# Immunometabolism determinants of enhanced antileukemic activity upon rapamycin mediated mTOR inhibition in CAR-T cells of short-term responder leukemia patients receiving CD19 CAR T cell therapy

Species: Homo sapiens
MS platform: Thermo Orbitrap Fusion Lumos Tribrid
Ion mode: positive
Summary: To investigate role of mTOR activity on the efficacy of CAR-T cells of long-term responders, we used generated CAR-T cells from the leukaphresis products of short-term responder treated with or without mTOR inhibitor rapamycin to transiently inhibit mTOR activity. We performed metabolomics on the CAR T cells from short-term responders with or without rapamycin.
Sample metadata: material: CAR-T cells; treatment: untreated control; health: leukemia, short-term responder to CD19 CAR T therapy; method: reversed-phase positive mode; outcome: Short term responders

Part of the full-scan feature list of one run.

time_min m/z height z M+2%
15.37 506.2959 9.1e5 - -
15.37 407.3521 9.0e5 - -
15.37 466.4105 6.8e5 - -
15.37 161.1324 6.8e5 - -
15.37 423.2370 6.7e5 - -
15.37 552.3372 6.6e5 - -
15.37 421.3523 6.2e5 - -
15.37 377.2358 6.0e5 - -
15.37 524.3063 5.7e5 - -
15.37 471.2201 5.6e5 - -
15.37 342.3002 5.4e5 - -
15.37 279.1953 5.1e5 - -
15.37 518.3325 4.8e5 - -
15.37 416.3372 4.8e5 - -
15.37 586.4676 4.6e5 - -
15.37 239.1490 1.2e6 - -
15.37 265.1433 9.4e5 - -
15.37 127.0753 7.3e5 - -
15.37 372.2377 7.2e5 - -
15.37 586.4368 6.3e5 - -
15.37 468.2805 5.8e5 - -
15.37 111.0440 5.7e5 - -
15.37 221.1174 5.6e5 - -
15.37 420.2231 5.1e5 - -
15.37 395.3159 4.7e5 - -
15.37 405.3361 4.7e5 - -
15.38 422.3846 1.0e6 - -
15.38 149.1325 7.9e5 - -
15.38 283.1753 7.7e5 - -
15.38 399.3084 7.6e5 - -
15.38 155.0702 4.0e5 - -
15.39 377.3261 1.4e6 - -
15.39 355.2833 8.0e5 - -
15.39 435.3469 6.9e5 - -
15.39 464.2491 5.9e5 - -
15.39 151.0965 5.7e5 - -
15.39 179.1432 4.6e5 - -
15.40 595.1373 1.4e6 1 -
15.40 421.3680 1.3e6 - -
15.40 422.3479 1.2e6 - -
15.40 147.1168 7.6e5 - -
15.40 423.3480 7.3e5 - -
15.40 405.3208 7.0e5 - -
15.40 480.2806 6.9e5 - -
15.40 506.3324 6.9e5 - -
15.40 409.3676 6.7e5 - -
15.40 532.3120 6.5e5 - -
15.40 568.3328 6.0e5 - -
15.40 354.2850 5.5e5 - -
15.40 486.3792 5.5e5 - -
15.40 378.3579 5.5e5 - -
15.41 313.2740 1.2e6 - -
15.41 133.1011 1.1e6 - -
15.41 443.3345 9.4e5 - -
15.41 307.1905 8.5e5 - -
15.41 281.0510 8.4e5 - -
15.41 248.0591 7.2e5 - -
15.41 101.0597 7.1e5 - -
15.41 181.0860 7.0e5 - -
15.41 297.1320 6.1e5 - -
15.41 357.0669 5.9e5 - -
15.41 726.5453 5.2e5 - -
15.42 785.5859 1.7e6 - -
15.42 631.1748 1.3e6 - -
15.42 171.1015 1.1e6 - -
15.42 632.1728 9.4e5 - -
15.42 356.0703 9.0e5 - -
15.42 880.2814 7.9e5 - -
15.42 322.0779 7.7e5 - -
15.42 315.1803 6.9e5 - -
15.42 484.4360 6.7e5 - -
15.42 380.3241 6.6e5 - -
15.42 333.2999 6.2e5 - -
15.42 439.2713 5.2e5 - -
15.42 557.2935 4.6e5 - -
15.43 223.9886 8.8e5 - -
15.43 613.1474 6.1e5 - -
15.43 169.1223 5.8e5 - -
15.44 472.3997 8.5e5 - -
15.44 221.1538 7.1e5 - -
15.44 363.2195 6.0e5 - -
15.44 469.2411 5.8e5 - -
15.44 477.3943 5.4e5 - -
15.45 658.2049 7.3e5 - -
15.45 815.2135 6.4e5 - -
15.45 397.3312 5.8e5 - -
15.45 467.3021 5.8e5 - -
15.45 351.3265 4.4e5 - -
15.46 744.5541 1.7e6 - -
15.46 315.2533 1.2e6 - -
15.46 500.4311 1.1e6 - -
15.46 1075.3040 7.5e5 - -
15.46 816.2154 7.2e5 - -
15.46 101.5087 6.5e5 - -
15.46 668.6186 6.3e5 - -
15.46 366.2121 5.3e5 - -
15.46 481.2410 5.0e5 - -
15.46 279.1955 4.9e5 - -
15.46 455.2650 4.4e5 - -
15.47 498.4155 5.5e5 - -
